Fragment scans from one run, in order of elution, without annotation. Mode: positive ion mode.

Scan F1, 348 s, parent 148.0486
<pre>
85.0497  100%
84.0456  34%
74.0073  37%
57.0543  14%
56.0503  12%
46.9952  9%
42.0424  8%
41.0397  6%
</pre>

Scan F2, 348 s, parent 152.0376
<pre>
131.0583  7%
107.0784  10%
102.0078  7%
93.0431  7%
92.0521  7%
85.0484  100%
84.0456  29%
74.0097  48%
56.0534  7%
</pre>

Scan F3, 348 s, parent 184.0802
<pre>
166.0701  6%
125.0017  100%
111.0069  6%
104.1151  6%
98.9845  53%
86.0988  94%
83.0014  11%
71.0737  31%
60.0816  9%
45.0353  10%
</pre>

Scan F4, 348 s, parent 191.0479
<pre>
174.0807  5%
173.0383  11%
168.8837  11%
164.8156  5%
158.8782  5%
156.0759  5%
150.0223  5%
148.1160  11%
147.1699  5%
146.8087  5%
145.9653  5%
145.1277  5%
144.0530  5%
143.9164  5%
143.1906  5%
142.9973  5%
140.1297  5%
132.0593  5%
130.0546  11%
128.0733  11%
125.0001  11%
121.9487  5%
120.0088  5%
110.9936  5%
108.9084  5%
102.0590  21%
98.9887  11%
86.0988  16%
84.0456  100%
82.0528  5%
62.9841  43%
62.0617  11%
56.0503  11%
45.0476  11%
44.0514  16%
43.0055  5%
</pre>

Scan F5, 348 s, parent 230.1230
<pre>
143.0931  17%
142.0963  9%
130.0562  5%
127.0907  7%
84.0482  7%
71.0701  24%
70.0678  100%
60.0838  5%
58.0672  9%
</pre>

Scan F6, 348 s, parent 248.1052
<pre>
230.1030  17%
220.1174  17%
207.0157  17%
174.0807  25%
172.1041  8%
160.0300  8%
156.0724  17%
154.0965  17%
150.0670  8%
143.0948  17%
136.0768  25%
133.0333  100%
130.0594  8%
126.0614  8%
124.0920  17%
116.0802  25%
114.0165  8%
110.0642  17%
108.9231  8%
105.0378  17%
102.0362  8%
100.0767  8%
98.0666  8%
97.0533  17%
96.0273  8%
88.0422  8%
87.0285  94%
85.0341  17%
82.0706  8%
74.9898  17%
70.0702  8%
68.0509  17%
61.0122  25%
57.0352  8%
56.0503  8%
44.9816  8%
</pre>

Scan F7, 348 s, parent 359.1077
<pre>
191.0484  100%
</pre>

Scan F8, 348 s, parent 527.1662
<pre>
527.1668  16%
381.0841  11%
359.1060  100%
191.0464  64%
</pre>

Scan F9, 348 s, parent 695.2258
<pre>
695.2197  18%
549.1428  7%
527.1636  100%
381.0841  5%
359.1033  21%
191.0464  11%
</pre>

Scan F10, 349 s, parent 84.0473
<pre>
84.0470  71%
56.0525  100%
55.0219  8%
44.0160  8%
43.0397  5%
42.0351  15%
41.0397  59%
</pre>

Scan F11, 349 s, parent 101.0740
<pre>
84.0470  29%
56.0504  100%
41.0379  22%
</pre>

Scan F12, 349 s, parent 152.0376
<pre>
84.0470  100%
56.0514  13%
</pre>

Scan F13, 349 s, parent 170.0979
<pre>
124.0906  100%
109.0802  12%
97.0784  14%
96.0716  27%
95.0618  4%
83.0630  53%
81.0478  12%
68.0522  8%
56.0504  14%
</pre>

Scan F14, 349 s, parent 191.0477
<pre>
191.0468  16%
174.0810  8%
173.0367  16%
130.0533  8%
128.0735  8%
124.0906  100%
109.0802  16%
97.0798  8%
96.0716  20%
85.0304  8%
84.0470  68%
83.0643  68%
81.0478  16%
80.0514  8%
62.9842  28%
62.0619  8%
56.0514  12%
44.0478  8%
41.0370  8%
</pre>

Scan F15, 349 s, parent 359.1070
<pre>
191.0487  100%
</pre>

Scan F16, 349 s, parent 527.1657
<pre>
527.1613  17%
381.0875  10%
359.1066  100%
191.0468  69%
</pre>

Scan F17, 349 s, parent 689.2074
<pre>
689.1977  85%
543.1301  86%
527.1645  7%
525.1111  11%
521.1478  100%
381.0985  4%
375.0676  4%
359.1066  21%
353.0839  6%
191.0468  10%
</pre>

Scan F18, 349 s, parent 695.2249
<pre>
695.2209  16%
549.1536  9%
527.1645  100%
359.1066  17%
191.0468  6%
</pre>

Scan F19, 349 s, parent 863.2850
<pre>
863.2850  100%
717.2104  21%
695.2283  35%
549.1437  4%
527.1645  83%
359.1119  5%
</pre>

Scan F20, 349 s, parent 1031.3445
<pre>
1031.3477  100%
885.2668  14%
863.2808  17%
717.2104  3%
695.2209  20%
549.1437  1%
527.1677  10%
</pre>

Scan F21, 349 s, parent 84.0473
<pre>
84.0483  42%
56.0514  100%
55.0209  4%
44.0142  6%
42.0351  22%
41.0406  26%
</pre>

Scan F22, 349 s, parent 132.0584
<pre>
86.0624  33%
85.0524  11%
84.0470  27%
68.0510  100%
58.0641  14%
56.0514  44%
44.0515  57%
43.0287  14%
41.0424  14%
</pre>

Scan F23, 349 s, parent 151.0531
<pre>
135.9919  50%
126.1594  43%
123.9154  43%
121.9567  43%
120.8603  43%
117.0591  43%
116.8539  43%
115.9562  43%
114.9129  43%
105.1301  43%
103.9074  43%
97.0189  43%
94.1323  43%
93.0623  50%
87.0522  43%
86.9343  43%
86.0638  100%
85.8943  50%
84.0200  43%
81.0428  43%
77.0213  43%
74.0074  43%
68.0499  100%
62.0796  43%
60.0926  43%
58.0662  43%
57.8939  43%
56.0514  43%
53.0734  43%
52.9383  43%
51.8995  43%
50.9792  43%
50.0344  43%
46.9944  43%
43.9126  43%
41.0478  43%
</pre>

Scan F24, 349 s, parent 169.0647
<pre>
152.0762  17%
151.0554  50%
137.9079  14%
137.0493  14%
134.0681  100%
133.0757  14%
132.0417  14%
131.9142  14%
128.9593  14%
126.0505  14%
125.9275  17%
124.0421  84%
118.0709  14%
115.9230  14%
114.9159  14%
114.0348  14%
113.9027  14%
109.9185  14%
108.8895  14%
107.0292  14%
106.0732  33%
96.0495  67%
91.0371  17%
81.0478  17%
80.0501  33%
68.0522  17%
66.0476  14%
63.9875  14%
62.9072  14%
62.0220  14%
60.9443  14%
57.0692  17%
55.9620  14%
54.9406  14%
45.0335  17%
40.9812  14%
</pre>

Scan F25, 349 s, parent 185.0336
<pre>
164.1454  8%
151.8856  7%
151.0502  7%
150.1551  7%
147.8598  7%
145.1669  7%
139.0225  7%
134.8944  7%
134.0648  7%
133.0806  7%
132.8877  7%
128.9976  7%
127.9193  7%
126.0064  8%
125.8282  8%
125.0035  8%
124.0108  100%
123.0284  7%
121.9908  7%
120.9809  7%
112.0029  8%
109.9936  16%
102.9698  16%
97.9972  16%
96.0151  23%
94.9782  8%
91.0505  8%
87.1034  16%
83.9994  16%
80.9744  16%
67.9838  23%
61.9999  8%
56.9673  23%
55.9862  8%
47.0570  16%
40.9731  8%
</pre>

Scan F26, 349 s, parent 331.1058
<pre>
313.0945  8%
185.0266  100%
167.0226  4%
141.0364  10%
139.0208  7%
124.0108  56%
</pre>

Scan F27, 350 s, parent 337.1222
<pre>
191.0487  100%
173.0349  5%
</pre>

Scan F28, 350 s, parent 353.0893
<pre>
353.0866  99%
336.0631  18%
335.0797  34%
317.0684  11%
282.0426  11%
225.0302  7%
207.0160  80%
191.0487  100%
173.0312  7%
</pre>

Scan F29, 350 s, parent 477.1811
<pre>
331.1066  100%
314.0750  32%
313.0945  35%
185.0266  17%
</pre>

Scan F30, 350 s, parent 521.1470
<pre>
521.1445  100%
375.0676  58%
357.0721  8%
353.0866  94%
335.0720  5%
331.1117  13%
314.0750  5%
313.1019  5%
207.0201  6%
191.0429  14%
</pre>

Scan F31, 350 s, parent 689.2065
<pre>
689.2014  100%
543.1301  68%
527.1516  4%
525.1143  10%
521.1542  80%
505.1698  4%
375.0648  9%
359.1066  4%
353.0866  7%
191.0506  4%
</pre>

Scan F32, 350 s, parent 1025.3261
<pre>
1025.3268  100%
879.2474  28%
857.2545  7%
733.1697  2%
711.1974  2%
690.1979  1%
689.1977  13%
543.1367  3%
521.1478  7%
</pre>

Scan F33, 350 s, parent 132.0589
<pre>
100.0220  4%
90.0622  8%
87.0365  8%
86.0611  38%
85.0316  4%
84.0483  21%
73.0289  4%
69.0727  8%
68.0510  100%
58.9811  4%
58.0694  4%
57.0554  8%
56.0545  12%
46.0197  4%
44.0515  32%
43.0323  16%
42.0351  4%
41.0406  22%
40.9201  4%
</pre>

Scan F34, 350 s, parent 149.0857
<pre>
86.0507  52%
85.0511  12%
84.0457  100%
56.0503  30%
41.0406  8%
</pre>

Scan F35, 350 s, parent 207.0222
<pre>
185.1871  13%
183.1236  13%
178.8620  13%
177.8579  13%
177.1295  13%
175.8394  16%
174.1792  13%
170.9540  13%
170.2033  16%
166.9880  13%
166.8264  13%
164.1039  13%
163.1314  13%
162.8425  13%
160.7991  13%
159.0538  13%
157.1613  13%
152.9022  13%
152.1697  13%
151.8163  13%
151.0916  13%
149.8177  16%
149.1287  13%
148.8920  13%
148.1213  16%
147.8819  16%
146.1761  13%
115.0304  16%
112.0102  16%
102.0832  16%
86.0546  47%
85.0524  16%
84.0457  100%
82.0631  16%
57.0575  16%
51.0484  16%
</pre>

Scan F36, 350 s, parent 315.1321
<pre>
297.1222  4%
252.0939  4%
234.0791  6%
226.0748  4%
208.0992  4%
169.0629  53%
152.0363  72%
151.0519  100%
70.0656  4%
</pre>

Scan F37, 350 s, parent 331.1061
<pre>
313.0968  12%
203.0416  6%
185.0284  100%
141.0363  8%
139.0224  7%
124.0092  51%
</pre>

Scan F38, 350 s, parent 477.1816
<pre>
331.1039  100%
314.0699  17%
313.0919  27%
185.0284  42%
</pre>

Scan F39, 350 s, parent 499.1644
<pre>
353.0891  100%
</pre>

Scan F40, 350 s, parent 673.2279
<pre>
673.2198  100%
528.1489  7%
527.1514  90%
509.1352  17%
505.1632  35%
499.1419  7%
359.0984  11%
353.0917  53%
337.1149  7%
191.0506  11%
187.9860  7%
</pre>

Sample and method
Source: Homo sapiens
Instrument: ABI Sciex 6600 TripleTOF
Strain: MCF-7
Material: breast cancer cells
Genotype: YEATS9 knockdown
Sample: sample source: MCF-7 cell; chromatography: Reversed phase; ACQUITY UPLC BEH Amide (100 x 2.1mm,1.7um)
Title: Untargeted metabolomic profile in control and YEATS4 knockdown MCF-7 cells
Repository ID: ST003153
